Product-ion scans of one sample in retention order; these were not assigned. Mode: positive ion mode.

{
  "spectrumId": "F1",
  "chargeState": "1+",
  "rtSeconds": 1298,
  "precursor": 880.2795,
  "mass": [163.060, 237.079, 238.080, 239.076, 240.076, 311.098, 313.095],
  "y": [5, 100, 42, 58, 10, 4, 5]
}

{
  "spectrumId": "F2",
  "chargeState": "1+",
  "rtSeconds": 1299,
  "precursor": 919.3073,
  "mass": [492.577, 619.818, 637.183, 688.979, 726.444, 743.040, 754.168, 757.064, 766.455, 802.591, 818.832, 825.511, 831.135, 833.754, 834.735, 845.895, 858.746, 859.607, 860.797, 861.768, 863.748, 868.718, 882.656, 883.674, 900.542, 901.750, 904.939, 912.551],
  "y": [17, 9, 7, 8, 8, 7, 7, 19, 7, 7, 10, 7, 67, 27, 44, 9, 28, 40, 79, 100, 11, 13, 18, 9, 8, 32, 9, 9]
}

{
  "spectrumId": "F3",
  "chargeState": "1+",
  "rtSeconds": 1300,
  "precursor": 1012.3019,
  "mass": [147.065, 149.044, 207.032, 221.084, 223.063, 225.043, 237.079, 266.999, 281.051, 285.009, 299.061, 341.017, 355.069, 359.028, 415.036, 429.086],
  "y": [8, 17, 8, 11, 10, 12, 65, 30, 46, 28, 20, 64, 100, 27, 6, 10]
}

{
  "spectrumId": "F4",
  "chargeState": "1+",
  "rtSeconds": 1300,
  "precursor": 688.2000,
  "mass": [147.065, 149.045, 207.032, 221.084, 222.085, 223.080, 225.043, 227.039, 268.995, 283.048, 341.017, 342.018, 343.015, 344.015, 345.013, 355.070, 356.070, 357.067, 358.067, 359.059, 360.028, 361.026, 362.026, 363.023, 402.983, 431.087, 432.086, 433.085],
  "y": [16, 34, 14, 40, 21, 32, 21, 15, 14, 17, 39, 43, 100, 44, 39, 16, 18, 49, 23, 18, 18, 47, 21, 17, 15, 20, 13, 15]
}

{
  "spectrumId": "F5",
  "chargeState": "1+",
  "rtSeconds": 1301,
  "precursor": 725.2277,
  "mass": [386.318, 459.343, 544.604, 545.589, 562.562, 666.520, 667.571, 681.522, 682.550, 689.522, 707.584, 708.677],
  "y": [17, 5, 12, 6, 6, 5, 5, 100, 65, 5, 11, 14]
}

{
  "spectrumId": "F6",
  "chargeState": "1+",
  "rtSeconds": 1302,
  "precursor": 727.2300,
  "mass": [467.286, 486.139, 577.545, 619.282, 668.484, 683.492, 684.405, 685.846, 698.695, 709.324, 710.616, 716.857],
  "y": [12, 14, 20, 11, 8, 100, 11, 15, 5, 52, 48, 6]
}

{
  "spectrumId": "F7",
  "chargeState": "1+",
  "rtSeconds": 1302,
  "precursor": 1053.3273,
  "mass": [267.298, 605.761, 609.156, 719.573, 727.360, 743.085, 743.712, 757.227, 803.033, 831.392, 838.665, 842.527, 863.674, 865.682, 877.191, 891.075, 921.765, 963.778, 965.194, 967.730, 968.535, 971.627, 993.894, 995.113, 995.776, 1035.278, 1035.959, 1037.105],
  "y": [13, 11, 11, 21, 16, 26, 14, 13, 17, 22, 18, 21, 10, 10, 17, 12, 12, 22, 100, 18, 14, 16, 39, 48, 25, 23, 35, 17]
}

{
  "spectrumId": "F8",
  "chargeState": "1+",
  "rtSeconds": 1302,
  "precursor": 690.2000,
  "mass": [147.066, 149.045, 149.062, 151.041, 221.084, 222.085, 223.081, 224.081, 225.043, 227.040, 283.048, 287.007, 342.018, 343.015, 344.015, 345.013, 346.012, 347.011, 357.068, 358.068, 359.065, 360.063, 361.026, 362.026, 363.024, 404.981, 432.086, 433.085],
  "y": [20, 33, 17, 31, 30, 22, 51, 18, 15, 20, 20, 16, 26, 94, 72, 100, 35, 19, 41, 37, 51, 16, 41, 32, 46, 16, 17, 30]
}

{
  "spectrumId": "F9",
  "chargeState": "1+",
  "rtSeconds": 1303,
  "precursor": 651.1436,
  "mass": [204.996, 207.032, 209.129, 216.144, 221.153, 221.923, 281.046, 282.195, 309.210, 355.061, 370.369, 429.049, 489.076, 505.996, 523.250, 536.295, 547.318, 557.159, 563.016, 591.259, 595.571, 608.607, 622.459, 629.404, 632.483, 633.494, 634.446, 642.036],
  "y": [10, 23, 11, 12, 66, 10, 37, 12, 11, 100, 16, 37, 92, 13, 20, 16, 21, 12, 41, 33, 19, 34, 15, 16, 11, 47, 13, 22]
}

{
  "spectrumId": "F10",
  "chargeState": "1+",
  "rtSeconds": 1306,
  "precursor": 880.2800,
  "mass": [163.060, 237.079, 238.080, 239.076, 311.097],
  "y": [5, 100, 24, 21, 5]
}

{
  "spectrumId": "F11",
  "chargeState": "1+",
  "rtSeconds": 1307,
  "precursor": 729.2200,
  "mass": [292.300, 339.289, 340.292, 390.276, 391.282, 656.470, 710.470, 711.486],
  "y": [8, 100, 38, 16, 6, 4, 6, 5]
}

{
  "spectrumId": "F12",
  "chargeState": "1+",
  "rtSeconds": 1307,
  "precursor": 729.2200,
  "mass": [339.278, 340.337, 390.278, 391.253, 710.674, 711.715],
  "y": [20, 6, 100, 39, 10, 12]
}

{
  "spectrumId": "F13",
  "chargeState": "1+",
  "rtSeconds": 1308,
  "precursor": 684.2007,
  "mass": [147.065, 149.045, 207.032, 221.084, 223.063, 225.043, 239.095, 266.999, 281.051, 285.009, 299.062, 341.017, 355.070, 359.028, 400.984, 429.088, 475.003],
  "y": [12, 20, 12, 41, 5, 18, 8, 11, 18, 12, 8, 100, 57, 44, 15, 34, 6]
}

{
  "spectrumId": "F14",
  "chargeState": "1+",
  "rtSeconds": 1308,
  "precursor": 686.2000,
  "mass": [147.065, 149.045, 207.032, 221.084, 222.084, 223.079, 225.043, 239.095, 266.999, 268.995, 281.051, 282.052, 283.048, 285.010, 341.017, 342.018, 343.015, 355.069, 356.070, 357.067, 359.028, 360.028, 361.025, 400.983, 402.982, 429.088, 430.089, 431.086],
  "y": [23, 38, 22, 61, 15, 19, 27, 10, 12, 10, 19, 10, 12, 10, 93, 53, 100, 46, 25, 53, 38, 17, 45, 9, 22, 16, 14, 40]
}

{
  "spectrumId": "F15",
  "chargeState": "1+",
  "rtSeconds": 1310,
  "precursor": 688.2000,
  "mass": [147.065, 149.045, 151.041, 207.031, 221.084, 222.084, 223.080, 225.042, 227.039, 283.048, 341.017, 342.018, 343.015, 344.016, 345.012, 355.069, 356.070, 357.067, 358.068, 359.063, 360.028, 361.026, 362.027, 363.023, 402.985, 431.085, 432.088, 433.084],
  "y": [15, 29, 14, 14, 35, 22, 37, 14, 17, 18, 39, 40, 100, 41, 40, 19, 19, 55, 30, 30, 18, 44, 19, 16, 16, 30, 18, 32]
}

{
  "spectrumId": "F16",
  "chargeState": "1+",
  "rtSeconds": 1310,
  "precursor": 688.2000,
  "mass": [341.021, 342.085, 343.036, 344.071, 345.066, 355.071, 356.080, 357.081, 358.165, 359.115, 429.042, 430.139, 431.087, 432.094, 433.079, 433.846, 449.190],
  "y": [8, 5, 12, 6, 5, 12, 6, 20, 10, 11, 18, 24, 100, 55, 99, 4, 4]
}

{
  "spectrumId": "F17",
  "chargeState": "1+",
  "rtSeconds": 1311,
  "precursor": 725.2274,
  "mass": [95.883, 146.982, 164.008, 167.030, 284.089, 292.121, 391.057, 441.236, 483.917, 577.496, 579.534, 601.514, 655.833],
  "y": [4, 100, 6, 4, 4, 4, 6, 5, 5, 5, 42, 29, 5]
}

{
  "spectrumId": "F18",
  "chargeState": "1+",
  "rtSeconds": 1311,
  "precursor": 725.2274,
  "mass": [579.678, 601.534, 681.547, 682.671, 707.582, 708.650],
  "y": [12, 100, 5, 5, 7, 5]
}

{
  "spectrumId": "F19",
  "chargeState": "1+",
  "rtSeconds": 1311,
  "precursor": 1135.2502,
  "mass": [281.141, 374.119, 375.252, 735.705, 770.674, 786.691, 797.222, 800.402, 814.676, 878.653, 920.211, 921.254, 976.091, 992.446, 995.132, 1004.820, 1010.174, 1011.229, 1051.358, 1078.640, 1083.286, 1085.086, 1092.971, 1098.497, 1099.944, 1100.835, 1108.059, 1118.715],
  "y": [25, 22, 17, 15, 15, 15, 14, 20, 24, 29, 21, 26, 17, 25, 71, 16, 49, 100, 20, 72, 97, 47, 47, 37, 34, 98, 24, 50]
}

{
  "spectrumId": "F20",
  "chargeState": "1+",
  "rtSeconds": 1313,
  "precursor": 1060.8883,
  "mass": [245.094, 402.216, 701.677, 702.688],
  "y": [5, 10, 5, 100]
}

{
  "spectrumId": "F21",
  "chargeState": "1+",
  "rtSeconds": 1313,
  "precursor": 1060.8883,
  "mass": [701.805, 702.673, 1002.147, 1002.843],
  "y": [5, 81, 15, 100]
}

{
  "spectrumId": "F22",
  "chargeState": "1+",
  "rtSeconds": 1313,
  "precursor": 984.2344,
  "mass": [146.981, 147.066, 149.045, 207.032, 223.063, 225.042, 266.998, 268.000, 268.996, 281.051, 282.051, 283.049, 285.009, 286.009, 287.007, 299.061, 301.057, 341.017, 342.017, 343.015, 355.069, 356.070, 357.067, 359.028, 360.030, 361.025, 429.087, 670.663],
  "y": [8, 11, 18, 7, 12, 11, 25, 10, 11, 48, 17, 17, 29, 9, 9, 19, 8, 52, 24, 23, 100, 47, 51, 22, 10, 8, 11, 8]
}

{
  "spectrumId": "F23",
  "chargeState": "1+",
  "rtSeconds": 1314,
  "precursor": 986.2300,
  "mass": [281.180, 283.033, 342.046, 343.079, 355.076, 356.059, 357.142, 371.245, 372.149, 373.104, 445.188, 446.229, 447.099, 671.770, 810.684, 863.215, 868.563, 870.739, 878.196, 879.210, 925.931, 927.777, 928.659, 935.119, 950.709, 951.316, 968.533, 969.502],
  "y": [23, 26, 22, 31, 50, 22, 29, 46, 30, 33, 25, 26, 28, 66, 31, 23, 70, 43, 24, 100, 23, 25, 34, 89, 42, 54, 56, 49]
}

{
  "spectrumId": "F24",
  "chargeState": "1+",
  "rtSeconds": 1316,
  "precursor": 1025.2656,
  "mass": [146.064, 149.892, 323.138, 324.143, 422.174, 694.659, 695.655, 702.684, 723.664, 724.669, 725.670, 727.839, 814.397, 902.305],
  "y": [4, 4, 100, 21, 4, 19, 6, 11, 78, 66, 10, 4, 4, 5]
}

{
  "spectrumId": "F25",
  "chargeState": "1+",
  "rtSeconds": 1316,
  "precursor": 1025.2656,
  "mass": [323.107, 667.409, 693.877, 694.685, 695.633, 702.987, 723.682, 724.680, 725.648, 810.631, 937.055, 966.936, 967.650],
  "y": [38, 17, 6, 17, 10, 4, 91, 100, 24, 5, 5, 7, 23]
}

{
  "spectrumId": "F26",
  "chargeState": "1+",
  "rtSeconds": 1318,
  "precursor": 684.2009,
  "mass": [147.065, 149.045, 207.032, 221.084, 223.064, 225.043, 239.095, 266.999, 281.051, 285.009, 299.061, 341.017, 355.070, 359.028, 400.984, 429.088, 475.002],
  "y": [13, 20, 13, 41, 5, 17, 8, 12, 17, 12, 7, 100, 50, 43, 16, 23, 5]
}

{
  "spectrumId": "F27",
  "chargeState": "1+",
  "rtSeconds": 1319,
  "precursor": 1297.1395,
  "mass": [1175.090, 1249.025, 1262.989, 1264.984],
  "y": [16, 26, 100, 14]
}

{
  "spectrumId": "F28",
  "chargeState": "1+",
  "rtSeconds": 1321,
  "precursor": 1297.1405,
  "mass": [1173.969, 1247.912, 1261.934, 1263.943, 1279.996],
  "y": [19, 25, 100, 14, 5]
}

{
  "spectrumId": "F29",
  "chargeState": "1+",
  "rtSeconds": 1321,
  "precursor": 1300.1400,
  "mass": [1177.071, 1251.045, 1265.030, 1266.338, 1267.103],
  "y": [15, 25, 100, 4, 12]
}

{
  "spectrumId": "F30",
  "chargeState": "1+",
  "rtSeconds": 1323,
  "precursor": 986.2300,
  "mass": [846.348, 847.165, 860.315, 861.153, 863.166, 878.284, 879.181],
  "y": [5, 32, 4, 28, 22, 25, 100]
}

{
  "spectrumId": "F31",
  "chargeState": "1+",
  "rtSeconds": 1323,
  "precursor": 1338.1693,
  "mass": [687.002, 797.642, 810.626, 826.605, 847.899, 875.375, 919.363, 935.032, 1075.033, 1088.982, 1092.561, 1118.639, 1177.970, 1196.638, 1214.994, 1250.403, 1251.160, 1253.923, 1264.884, 1278.838, 1295.221, 1302.556, 1322.071],
  "y": [9, 16, 33, 10, 14, 10, 15, 4, 8, 8, 17, 17, 12, 17, 8, 5, 75, 100, 6, 14, 13, 36, 16]
}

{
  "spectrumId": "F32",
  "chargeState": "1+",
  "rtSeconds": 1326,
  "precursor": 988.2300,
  "mass": [735.517, 848.281, 849.211, 863.231, 865.251, 878.351, 879.137, 880.311, 881.205, 902.557, 952.928, 969.615, 970.634],
  "y": [8, 7, 27, 28, 24, 8, 23, 23, 100, 5, 5, 5, 7]
}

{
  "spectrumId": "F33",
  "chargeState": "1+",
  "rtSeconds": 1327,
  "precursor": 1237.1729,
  "mass": [1027.091, 1100.124, 1101.038, 1114.370, 1115.168, 1189.026, 1203.077, 1204.486, 1205.125, 1221.039],
  "y": [5, 8, 36, 5, 22, 100, 75, 8, 21, 15]
}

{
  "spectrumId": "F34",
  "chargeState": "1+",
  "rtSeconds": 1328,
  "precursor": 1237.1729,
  "mass": [1026.125, 1099.099, 1100.090, 1113.473, 1114.248, 1130.156, 1187.525, 1188.143, 1201.076, 1202.138, 1203.319, 1204.111, 1220.059],
  "y": [8, 8, 52, 5, 25, 5, 24, 100, 8, 79, 4, 28, 22]
}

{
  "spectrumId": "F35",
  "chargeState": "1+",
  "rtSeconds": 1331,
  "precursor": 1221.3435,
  "mass": [281.036, 282.025, 283.037, 340.936, 343.062, 355.127, 356.112, 357.055, 371.394, 372.104, 372.976, 429.029, 429.987, 431.142, 445.099, 447.163, 503.117, 504.168, 505.130, 578.188, 594.086, 817.352, 1171.126, 1184.045, 1185.627, 1186.701, 1187.338],
  "y": [16, 11, 6, 9, 4, 55, 24, 10, 6, 5, 8, 52, 18, 20, 10, 5, 41, 18, 23, 4, 5, 6, 9, 6, 34, 100, 99]
}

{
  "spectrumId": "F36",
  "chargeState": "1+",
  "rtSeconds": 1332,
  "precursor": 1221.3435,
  "mass": [266.888, 281.017, 341.047, 355.042, 356.099, 371.129, 372.117, 429.049, 430.108, 445.242, 446.064, 503.233, 504.137, 651.868, 1133.007, 1170.340, 1183.691, 1184.640, 1185.619, 1186.278],
  "y": [9, 21, 20, 43, 13, 12, 5, 35, 29, 8, 6, 29, 19, 8, 4, 5, 7, 15, 47, 100]
}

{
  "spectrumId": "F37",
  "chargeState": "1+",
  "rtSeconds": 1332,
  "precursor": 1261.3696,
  "mass": [610.076, 807.490, 952.052, 966.048, 996.941, 1040.049, 1084.862, 1085.979, 1100.048, 1173.141, 1174.126, 1176.744],
  "y": [5, 5, 8, 5, 4, 9, 5, 12, 15, 16, 100, 4]
}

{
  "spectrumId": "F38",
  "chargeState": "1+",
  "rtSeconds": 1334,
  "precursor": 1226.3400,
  "mass": [1191.265],
  "y": [100]
}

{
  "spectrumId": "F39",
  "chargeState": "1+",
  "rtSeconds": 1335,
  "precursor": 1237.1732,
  "mass": [1013.047, 1027.054, 1100.250, 1101.000, 1114.424, 1115.102, 1129.525, 1130.613, 1131.229, 1188.278, 1189.168, 1203.045, 1204.946, 1220.944],
  "y": [5, 8, 4, 31, 11, 35, 4, 18, 45, 11, 100, 51, 21, 43]
}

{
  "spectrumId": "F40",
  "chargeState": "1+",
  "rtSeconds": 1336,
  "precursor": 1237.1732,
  "mass": [1026.000, 1099.111, 1100.079, 1114.009, 1129.073, 1130.130, 1188.063, 1202.078, 1204.183, 1219.544, 1220.285],
  "y": [7, 5, 32, 46, 11, 63, 100, 49, 19, 10, 39]
}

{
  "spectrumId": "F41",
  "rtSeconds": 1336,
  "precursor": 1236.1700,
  "mass": [1010.996, 1025.103, 1099.094, 1113.069, 1129.043, 1187.019, 1200.424, 1201.149, 1203.011, 1218.447, 1219.155],
  "y": [5, 8, 47, 43, 74, 100, 9, 40, 23, 12, 31]
}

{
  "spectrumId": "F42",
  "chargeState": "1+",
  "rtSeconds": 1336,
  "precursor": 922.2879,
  "mass": [147.065, 149.044, 207.032, 221.084, 223.063, 225.042, 266.999, 281.051, 285.009, 299.062, 341.017, 355.070, 359.028, 371.101, 415.036, 429.088],
  "y": [5, 10, 6, 4, 12, 8, 25, 39, 25, 15, 48, 100, 20, 4, 4, 10]
}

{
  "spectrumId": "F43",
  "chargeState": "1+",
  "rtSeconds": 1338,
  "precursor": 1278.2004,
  "mass": [551.984, 742.663, 883.293, 954.249, 958.577, 1042.123, 1055.290, 1116.602, 1126.889, 1176.979, 1189.520, 1190.215, 1191.111, 1218.062, 1242.188, 1251.281, 1261.402],
  "y": [20, 12, 65, 43, 17, 18, 75, 71, 8, 25, 38, 100, 18, 44, 86, 12, 26]
}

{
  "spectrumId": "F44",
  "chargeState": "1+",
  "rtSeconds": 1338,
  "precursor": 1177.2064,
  "mass": [952.905, 966.367, 967.106, 1040.220, 1041.145, 1054.241, 1055.109, 1071.194, 1129.069, 1143.151, 1145.121, 1160.082, 1161.178],
  "y": [7, 8, 15, 10, 34, 9, 29, 11, 100, 8, 38, 9, 36]
}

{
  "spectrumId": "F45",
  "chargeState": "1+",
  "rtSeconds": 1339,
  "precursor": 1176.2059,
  "mass": [952.097, 966.214, 1039.207, 1040.148, 1054.186, 1069.675, 1070.307, 1127.183, 1128.252, 1142.183, 1144.308, 1159.576, 1160.273],
  "y": [5, 11, 9, 44, 26, 5, 9, 8, 100, 5, 31, 9, 34]
}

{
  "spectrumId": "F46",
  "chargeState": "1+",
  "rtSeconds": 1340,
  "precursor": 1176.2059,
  "mass": [951.054, 965.117, 1039.045, 1053.113, 1068.964, 1127.080, 1140.694, 1143.155, 1158.608, 1159.306],
  "y": [16, 15, 46, 20, 12, 100, 6, 30, 14, 25]
}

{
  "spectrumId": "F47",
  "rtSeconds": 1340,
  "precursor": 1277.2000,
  "mass": [669.933, 830.799, 868.602, 898.288, 907.213, 937.864, 976.601, 992.977, 1099.203, 1099.955, 1101.045, 1113.950, 1115.000, 1160.551, 1188.189, 1189.030, 1192.751, 1216.825, 1224.191, 1241.567, 1242.796, 1247.217, 1268.205],
  "y": [7, 8, 4, 5, 15, 5, 11, 11, 5, 5, 22, 6, 11, 8, 23, 100, 7, 14, 21, 4, 5, 7, 7]
}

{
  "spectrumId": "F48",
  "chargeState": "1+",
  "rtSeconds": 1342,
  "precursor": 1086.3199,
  "mass": [281.205, 282.306, 341.039, 355.114, 355.995, 370.160, 429.211, 430.226, 503.096, 504.181, 577.328, 578.173, 768.556, 816.507, 1038.181, 1052.373],
  "y": [14, 9, 6, 43, 9, 7, 15, 11, 38, 44, 5, 23, 8, 7, 100, 27]
}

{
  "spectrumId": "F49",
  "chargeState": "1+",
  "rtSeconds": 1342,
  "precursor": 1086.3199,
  "mass": [281.005, 299.010, 341.062, 355.024, 359.004, 371.116, 429.166, 445.090, 503.162, 575.598, 577.139, 700.916, 799.205, 815.067, 1004.618, 1020.315, 1036.293, 1037.315, 1051.346, 1059.362, 1070.170],
  "y": [18, 9, 18, 83, 7, 14, 67, 19, 50, 7, 10, 4, 6, 4, 4, 6, 38, 100, 39, 4, 9]
}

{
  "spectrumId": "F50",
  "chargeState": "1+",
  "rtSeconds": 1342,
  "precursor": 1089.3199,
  "mass": [267.033, 280.993, 295.354, 299.168, 328.295, 341.043, 342.952, 355.371, 356.206, 357.074, 371.218, 372.027, 429.322, 431.947, 446.084, 503.282, 504.157, 578.085, 579.144, 800.917, 815.214, 817.216, 970.718, 1038.050, 1039.675, 1040.376, 1043.219, 1054.203],
  "y": [13, 31, 15, 18, 24, 31, 10, 36, 27, 19, 12, 15, 16, 12, 32, 11, 15, 17, 13, 33, 15, 15, 18, 19, 96, 100, 11, 65]
}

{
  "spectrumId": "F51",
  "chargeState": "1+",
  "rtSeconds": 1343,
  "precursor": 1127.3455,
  "mass": [461.452, 697.005, 834.795, 906.153, 966.157, 972.730, 1039.172, 1040.083, 1076.951, 1078.844, 1082.539, 1091.908, 1095.795, 1110.959],
  "y": [29, 11, 6, 22, 100, 14, 25, 34, 11, 8, 23, 22, 20, 27]
}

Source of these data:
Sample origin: Homo sapiens
Acquired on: LTQ Velos ETD
Study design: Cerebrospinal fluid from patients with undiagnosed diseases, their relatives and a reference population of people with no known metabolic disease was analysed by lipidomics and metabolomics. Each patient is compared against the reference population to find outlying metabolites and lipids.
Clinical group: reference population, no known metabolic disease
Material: cerebrospinal fluid
Method: LC-MS/MS lipidomics, positive mode
Data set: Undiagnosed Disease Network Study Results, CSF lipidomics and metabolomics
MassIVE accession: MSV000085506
